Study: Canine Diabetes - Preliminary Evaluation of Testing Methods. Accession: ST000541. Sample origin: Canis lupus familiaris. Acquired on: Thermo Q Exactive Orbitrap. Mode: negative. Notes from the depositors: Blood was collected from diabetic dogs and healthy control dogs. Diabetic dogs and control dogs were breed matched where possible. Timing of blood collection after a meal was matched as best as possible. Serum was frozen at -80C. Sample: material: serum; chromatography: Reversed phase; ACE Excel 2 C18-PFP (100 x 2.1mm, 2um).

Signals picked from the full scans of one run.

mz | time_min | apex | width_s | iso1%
92.0831 | 16.54 | 5.4e4 | 9 | -
129.9364 | 16.56 | 1.3e5 | 45 | -
305.2484 | 16.57 | 1.2e5 | 4 | 26
99.9254 | 16.60 | 2.7e5 | 14 | -
833.6074 | 16.60 | 7.8e4 | 42 | -
903.5233 | 16.60 | 5.4e4 | 40 | 58
747.5664 | 16.60 | 3.9e4 | 33 | -
824.5443 | 16.62 | 1.3e5 | 57 | -
286.8409 | 16.64 | 7.0e4 | 45 | -
205.9661 | 16.64 | 6.2e4 | 4 | -
147.9267 | 16.64 | 4.8e4 | 45 | -
172.0629 | 16.64 | 4.5e4 | 3 | -
90.9331 | 16.66 | 8.0e4 | 45 | -
220.8489 | 16.67 | 1.2e5 | 45 | -
116.7955 | 16.67 | 7.7e4 | 4 | -
313.0783 | 16.68 | 3.8e5 | 5 | 29
850.5603 | 16.68 | 3.4e5 | 34 | -
878.5914 | 16.68 | 9.8e4 | 46 | 57
655.1590 | 16.68 | 8.9e4 | 4 | 60
857.6076 | 16.68 | 6.2e4 | 51 | 43
855.5924 | 16.70 | 1.1e5 | 46 | -
92.0828 | 16.71 | 4.8e4 | 4 | -
82.9537 | 16.71 | 3.7e4 | 26 | -
99.9254 | 16.72 | 2.9e5 | 5 | -
902.5206 | 16.72 | 8.8e4 | 45 | -
173.9260 | 16.74 | 1.6e5 | 45 | -
116.8949 | 16.74 | 1.5e5 | 25 | -
820.5584 | 16.74 | 5.3e4 | 27 | 49
219.8533 | 16.74 | 4.7e4 | 45 | -
851.5635 | 16.75 | 1.8e5 | 35 | -
180.8399 | 16.75 | 4.3e4 | 23 | -
922.4916 | 16.75 | 3.7e4 | 30 | -
831.5947 | 16.76 | 3.5e5 | 46 | 53
92.0848 | 16.76 | 5.9e4 | 7 | -
898.5791 | 16.78 | 4.7e4 | 41 | -
172.8708 | 16.78 | 3.8e4 | 17 | -
264.8589 | 16.78 | 3.8e4 | 45 | -
99.9253 | 16.79 | 2.8e5 | 3 | -
92.0835 | 16.79 | 6.8e4 | 6 | -
121.9997 | 16.80 | 1.0e5 | 79 | -
178.8152 | 16.80 | 3.8e4 | 18 | -
144.9916 | 16.80 | 3.7e4 | 38 | -
174.8634 | 16.82 | 9.8e4 | 45 | -
260.9160 | 16.86 | 1.5e5 | 45 | -
117.0606 | 16.86 | 8.3e4 | 5 | -
141.0669 | 16.86 | 4.1e4 | 25 | -
150.9343 | 16.86 | 4.0e4 | 45 | -
593.4786 | 16.87 | 2.4e5 | 5 | 42
174.8870 | 16.87 | 2.1e5 | 111 | -
331.2640 | 16.87 | 1.0e5 | 3 | -
553.1319 | 16.87 | 3.8e4 | 17 | -
141.9237 | 16.88 | 2.3e5 | 89 | -
900.5047 | 16.88 | 1.0e5 | 22 | 57
197.8078 | 16.88 | 5.9e4 | 24 | -
195.8109 | 16.88 | 4.7e4 | 21 | -
223.7982 | 16.88 | 4.3e4 | 5 | -
210.8211 | 16.88 | 4.2e4 | 46 | -
240.0600 | 16.88 | 3.7e4 | 17 | -
149.9944 | 16.90 | 4.8e5 | 114 | -
148.9187 | 16.90 | 3.5e5 | 45 | -
162.9824 | 16.90 | 1.5e5 | 48 | -
178.8422 | 16.90 | 7.9e4 | 25 | -
208.8246 | 16.90 | 6.0e4 | 45 | -
805.5730 | 16.91 | 7.3e4 | 19 | -
127.0148 | 16.91 | 5.3e4 | 23 | -
733.4991 | 16.91 | 3.7e4 | 5 | 45
163.8974 | 16.92 | 8.4e4 | 39 | -
196.0250 | 16.92 | 6.7e4 | 26 | -
164.8390 | 16.92 | 5.0e4 | 20 | -
129.9758 | 16.94 | 1.8e5 | 39 | -
182.8999 | 16.94 | 8.9e4 | 45 | -
262.9113 | 16.94 | 6.3e4 | 45 | -
212.9790 | 16.94 | 4.9e4 | 27 | -
194.9241 | 16.95 | 3.3e5 | 45 | -
104.9287 | 16.95 | 1.1e5 | 45 | -
176.8841 | 16.95 | 7.4e4 | 110 | -
196.9216 | 16.95 | 5.4e4 | 45 | -
150.9163 | 16.95 | 5.3e4 | 45 | -
104.9536 | 16.96 | 1.2e5 | 87 | -
896.5634 | 16.96 | 5.9e4 | 18 | 54
793.5356 | 16.96 | 5.3e4 | 13 | -
801.5484 | 16.96 | 4.7e4 | 14 | -
155.8741 | 16.96 | 3.9e4 | 22 | -
804.5682 | 16.98 | 3.2e5 | 17 | -
874.4904 | 16.98 | 2.2e5 | 16 | -
328.9036 | 16.98 | 6.2e4 | 45 | -
168.9893 | 16.98 | 5.6e4 | 38 | -
130.8779 | 16.98 | 4.4e4 | 20 | -
89.0240 | 16.99 | 8.9e4 | 36 | -
138.8601 | 16.99 | 8.6e4 | 21 | -
848.5437 | 16.99 | 5.1e4 | 6 | -
146.0360 | 17.03 | 4.7e5 | 4 | -
183.0425 | 17.03 | 4.2e5 | 4 | -
173.0467 | 17.03 | 3.8e5 | 7 | -
144.0203 | 17.03 | 3.7e5 | 4 | -
163.0626 | 17.03 | 3.7e5 | 4 | -
167.0362 | 17.03 | 3.4e5 | 5 | -
185.0585 | 17.03 | 3.1e5 | 4 | -
135.0676 | 17.03 | 2.5e5 | 4 | -
121.0044 | 17.03 | 2.5e5 | 9 | -
